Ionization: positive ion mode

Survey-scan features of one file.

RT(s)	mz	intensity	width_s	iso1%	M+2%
80	383.844	4.1e1	21	-	-
80	128.952	6.3e1	21	-	-
81	177.052	4.6e1	3	-	-
81	308.981	4.1e1	5	-	-
81	147.953	3.6e1	4	-	-
81	159.970	3.0e1	13	-	-
81	138.975	2.9e1	4	-	-
82	125.968	4.5e1	6	-	-
82	294.964	2.9e1	3	-	-
83	133.033	5.6e1	7	-	-
83	147.932	3.6e1	7	-	-
84	150.059	7.5e1	8	-	-
84	140.953	4.3e1	17	-	-
84	149.934	3.5e1	5	-	-
85	114.959	9.8e1	72	-	-
85	201.968	5.0e1	5	-	-
85	139.987	1.0e2	10	-	-
85	294.960	4.1e1	3	-	-
86	162.023	3.6e1	7	-	-
86	103.963	3.4e1	13	-	-
86	364.009	3.4e1	4	-	-
87	414.005	3.2e1	4	-	-
87	340.082	1.0e2	7	18	-
87	291.967	6.3e1	2	-	-
87	454.996	3.2e1	6	-	-
87	385.847	2.9e1	6	-	-
88	182.964	1.0e2	21	-	-
88	296.958	3.0e1	5	-	-
88	482.108	9.7e1	5	-	-
88	287.975	4.3e1	9	-	-
88	381.836	3.3e1	4	-	-
88	440.980	3.0e1	3	-	-
89	123.056	4.7e1	5	-	-
89	380.841	4.2e1	20	-	-
90	358.103	6.2e1	4	-	-
90	125.970	4.2e1	9	-	-
90	383.835	3.6e1	3	-	-
90	100.508	4.9e1	14	-	-
90	123.057	4.7e1	7	-	-
90	382.845	4.2e1	10	-	-
